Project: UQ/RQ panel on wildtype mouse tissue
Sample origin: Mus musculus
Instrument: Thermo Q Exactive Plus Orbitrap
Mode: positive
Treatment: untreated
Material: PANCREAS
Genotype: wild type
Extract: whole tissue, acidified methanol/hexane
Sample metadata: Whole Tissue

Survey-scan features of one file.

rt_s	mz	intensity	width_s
411	869.702	2.2e5	13
412	879.753	4.7e5	14
412	881.765	9.3e4	15
413	880.756	2.8e5	14
413	832.241	2.1e5	10
413	848.772	2.0e5	11
414	853.728	2.8e5	10
415	870.705	1.2e5	12
416	827.716	6.3e4	9
427	909.725	9.1e4	9
429	893.754	1.2e5	6
429	883.710	6.8e4	10
429	910.728	5.8e4	10
429	867.741	8.3e4	9
439	933.804	5.9e4	7
439	678.479	5.5e4	302
441	923.752	2.5e5	13
442	909.799	5.7e4	10
442	907.778	3.0e5	13
442	902.821	2.0e5	10
443	603.532	1.1e5	18
445	876.803	2.8e5	9
446	881.760	4.0e5	10
446	897.733	2.9e5	13
453	855.746	1.1e5	12
453	871.718	9.7e4	10
469	911.733	5.8e4	12
485	906.261	1.0e5	13
491	925.768	1.6e5	9
492	910.805	9.8e4	11
492	904.840	6.8e4	11
492	909.802	1.7e5	11
495	680.481	7.8e4	128
536	893.710	5.7e4	138
582	615.577	8.1e4	45
582	610.629	6.4e4	2
582	804.556	4.8e5	2
582	811.507	7.5e4	5
582	828.573	6.6e4	1
582	838.633	5.9e4	2
582	811.031	1.2e5	4
582	824.465	6.3e4	1
583	738.508	8.5e5	4
583	752.560	6.7e5	5
583	772.527	4.4e5	3
583	769.559	2.6e5	6
583	728.559	2.5e5	7
583	816.658	2.4e5	8
583	714.508	2.4e5	8
583	790.636	2.2e5	2
583	796.589	1.6e5	4
583	778.573	1.5e5	4
583	794.575	1.2e5	8
583	814.642	9.0e4	8
583	842.677	8.9e4	6
583	814.506	8.0e4	4
583	904.474	7.8e4	2
583	805.034	7.6e4	1
583	811.590	7.0e4	1
583	839.451	6.1e4	1
583	744.557	8.5e5	8
583	770.573	7.7e5	6
583	885.495	4.5e5	4
583	702.543	2.1e5	9
583	802.495	1.7e5	5
583	923.503	1.5e5	4
583	776.555	1.3e5	4
583	891.545	1.2e5	2
583	887.496	1.1e5	3
583	876.466	9.9e4	2
583	888.513	9.1e4	2
583	801.461	8.8e4	1
583	833.599	8.7e4	2
583	814.064	7.3e4	2
583	910.517	7.2e4	3
583	826.453	6.9e4	4
583	833.438	6.2e4	4
583	868.459	5.8e4	1
583	828.462	5.4e4	1
583	827.469	9.3e4	2
583	793.572	7.6e4	1
583	885.999	7.5e4	2
583	985.411	5.8e4	2
583	894.015	5.8e4	2
583	886.496	2.5e5	4
583	853.971	9.7e4	3
583	786.614	7.3e4	7
583	855.486	7.2e4	2
583	911.506	6.7e4	3
583	947.564	2.7e5	3
583	856.479	1.0e5	4
583	841.429	6.1e4	3
583	825.452	8.2e4	4
584	970.366	1.2e5	2
584	919.483	6.1e4	1
584	880.487	6.0e4	2
584	845.977	5.4e4	3
584	946.572	1.4e5	4
584	779.432	1.3e5	4
584	881.497	8.5e4	3
584	949.575	9.0e4	2
584	824.446	8.3e4	3
584	803.483	6.4e4	2
584	869.979	6.2e4	1
584	931.462	5.6e4	4
584	802.013	1.3e5	5
584	867.459	1.2e5	2
584	854.473	9.0e4	1
584	851.462	8.8e4	4
584	805.439	7.0e4	2
584	839.961	6.1e4	2
584	785.002	5.9e4	3
584	821.438	4.6e5	4
584	843.465	9.4e4	3
584	835.457	6.8e4	3
584	857.974	6.6e4	3
584	834.450	6.3e4	2
584	797.596	6.3e4	4
584	844.983	5.8e4	4
584	891.989	5.6e4	3
584	866.482	1.4e5	4
584	901.480	9.4e4	3
584	861.456	8.9e4	5
584	856.983	8.1e4	3
584	945.498	7.5e4	1
584	778.431	6.9e4	4
584	951.399	6.9e4	2
584	840.598	6.7e4	2
584	855.989	6.6e4	3
584	829.464	6.6e4	3
584	805.037	6.4e4	3
584	841.451	6.1e4	3
584	898.482	5.8e4	15
584	869.994	5.5e4	3
584	838.972	5.4e4	2
584	879.983	5.4e4	3
584	893.464	2.2e5	4
584	848.461	1.9e5	5
584	857.412	1.8e5	8
584	847.464	1.7e5	5
584	859.430	1.6e5	4
584	865.474	1.1e5	4
584	892.472	1.1e5	4
584	846.461	1.1e5	5
584	944.482	1.0e5	4
584	844.467	9.9e4	3
584	858.441	8.8e4	4
584	863.474	8.4e4	4
584	848.964	8.3e4	3
584	847.967	7.9e4	3
584	869.469	7.9e4	4
584	868.467	7.8e4	2
584	870.472	7.5e4	3
584	795.569	7.4e4	7
584	842.975	7.2e4	2
584	806.024	6.9e4	5
584	864.984	6.8e4	2
584	851.981	6.8e4	2
584	897.493	6.8e4	4
584	899.481	6.7e4	4
584	794.000	6.6e4	5
584	884.995	6.5e4	2
584	896.488	6.3e4	3
584	842.459	5.9e4	4
584	861.972	5.9e4	2
584	860.973	5.6e4	5
585	875.465	2.0e5	10
585	884.497	1.9e5	5
585	902.486	1.1e5	3
585	883.495	9.5e4	3
585	845.458	9.2e4	4
585	852.471	9.0e4	5
585	864.471	8.7e4	1
585	847.976	7.4e4	3
585	893.002	6.0e4	1
585	908.519	5.8e4	1
585	827.456	5.8e4	1
585	820.432	2.7e5	4
585	815.035	6.0e4	1
585	784.005	5.7e4	4
585	813.553	8.2e4	2
585	868.459	5.8e4	1
586	782.570	1.1e7	18
586	806.570	1.4e6	11
586	756.556	2.9e5	12
586	833.596	9.9e4	9
586	782.331	5.9e4	11
586	861.444	6.2e4	1
586	757.560	1.2e5	11
586	782.869	7.0e4	18
586	759.430	6.1e4	5
586	901.473	5.9e4	3
586	783.573	5.3e6	18
586	722.513	2.3e6	12
586	762.607	7.6e5	17
586	807.574	7.1e5	11
586	832.591	1.7e5	10
586	943.484	8.5e4	10
586	881.509	7.1e4	2
586	801.527	6.1e4	2
586	764.523	7.9e6	16
586	623.503	5.1e5	15
586	793.549	1.2e5	18
586	782.271	7.7e4	18
586	800.508	5.5e4	5
587	763.612	3.3e5	17
587	883.524	8.2e4	3
587	945.484	7.0e4	2
587	725.522	1.1e5	17
587	651.533	2.3e5	14
587	882.494	1.0e5	6
587	916.448	7.7e4	6
587	801.535	6.2e4	2
587	891.661	7.6e4	1
588	836.544	1.9e6	14
588	907.425	1.1e5	5
588	965.386	9.8e4	2
588	915.467	5.7e4	7
588	890.637	1.8e5	13
588	649.519	1.4e5	17
588	885.540	6.7e4	2
588	988.468	1.5e5	11
588	908.431	7.3e4	1
588	604.536	6.6e4	19
588	878.486	6.0e4	2
588	839.559	8.4e4	11
589	891.641	9.8e4	11
589	882.484	7.8e4	1
589	942.474	7.2e4	4
589	876.438	7.0e4	2
589	856.409	1.5e5	8
589	841.578	9.7e4	18
590	872.465	2.8e5	9
590	896.469	5.6e4	10
590	854.413	2.5e5	7
590	874.465	1.8e5	11
590	944.565	6.7e4	1
590	881.496	6.0e4	2
590	890.466	1.1e5	12
590	860.530	7.0e4	3
590	600.507	1.2e5	48
590	880.430	1.1e5	9
590	878.509	6.4e4	9
590	889.586	5.4e4	11
591	944.569	6.6e4	5
591	941.483	1.6e5	11
591	891.471	6.3e4	13
591	873.467	1.5e5	10
591	914.451	5.7e4	12
592	942.482	8.9e4	10
592	913.454	9.1e4	11
592	860.555	7.7e4	2
592	844.466	6.2e4	10
593	772.535	6.8e4	8
594	710.514	5.8e4	33
595	876.555	5.5e4	6
597	790.536	2.7e6	38
599	818.590	6.7e4	24
600	940.527	2.9e5	4
600	946.582	7.8e4	3
601	882.496	1.1e5	20
601	883.511	6.7e4	39
601	909.545	2.8e5	5
601	814.515	1.0e5	3
601	830.566	1.8e5	5
601	828.552	1.6e5	5
601	907.522	1.0e5	4
601	786.498	6.4e5	5
602	880.492	7.0e4	3
602	903.478	6.9e4	3
602	809.474	5.7e4	1
602	812.522	5.6e5	7
602	872.541	2.5e5	3
602	858.524	2.2e5	5
602	834.500	2.0e5	3
602	878.599	7.5e4	4
602	762.503	3.7e5	4
602	811.603	2.0e5	5
602	862.527	9.7e4	4
602	931.530	9.4e4	3
602	911.560	6.6e4	4
602	881.512	1.6e5	4
602	808.471	1.1e5	1
602	804.551	1.6e6	5
602	770.521	2.3e5	1
602	831.569	9.1e4	5
602	754.548	6.2e4	3
603	859.540	1.7e5	25
603	876.566	9.2e4	24
604	820.525	5.2e5	2
604	770.542	1.8e5	1
604	826.573	1.1e5	2
604	956.502	7.3e4	2
604	846.542	6.2e4	2
604	925.518	5.5e4	4
604	802.467	1.1e5	2
604	874.478	5.9e4	12
604	841.580	9.6e4	26
605	890.636	8.9e4	9
608	770.579	2.1e5	7
609	763.607	2.0e5	11
610	771.582	9.3e4	8
610	817.673	6.1e4	10
611	740.523	3.6e6	34
611	762.506	9.7e4	1
612	886.559	5.8e4	58
613	818.591	5.9e4	3
613	786.478	1.0e5	2
613	770.577	2.0e5	2
613	890.649	5.9e4	1
614	817.672	6.4e4	11
616	833.593	6.0e4	46
616	771.560	9.0e4	12
616	796.582	6.1e4	25
617	818.583	5.7e4	39
618	690.506	1.2e5	36
621	704.579	1.7e5	55
621	814.664	6.5e4	30
622	747.579	1.7e5	59
622	786.609	6.0e4	18
622	607.502	7.1e4	37
624	766.538	3.5e6	50
624	746.574	3.7e5	63
625	748.527	3.6e6	45
625	796.562	5.5e4	2
628	767.541	1.6e6	49
628	771.534	7.8e4	2
629	771.560	7.6e4	1
632	771.560	7.6e4	2
633	796.561	6.0e4	2
634	771.534	7.1e4	3
634	796.561	5.7e4	2
636	774.542	9.3e5	47
636	858.501	5.9e4	1
637	771.558	7.0e4	5
638	736.526	5.4e4	52
638	775.545	4.8e5	44
641	771.574	6.6e4	2
642	771.559	6.5e4	2
644	814.665	6.2e4	4
645	796.550	5.9e4	1
645	771.577	6.5e4	6
646	746.566	3.2e5	42
648	719.535	6.0e4	42
650	814.665	5.9e4	5
650	771.562	5.7e4	3
653	771.577	5.9e4	9
658	783.464	5.8e4	2
659	780.444	8.2e4	6
659	822.442	5.6e4	8
659	884.499	7.0e4	12
659	781.444	6.5e4	7
659	798.435	5.5e4	3
660	860.505	7.2e4	11
661	861.504	6.0e4	6
667	814.664	5.4e4	1
667	866.517	5.5e4	11
669	796.576	5.9e4	8
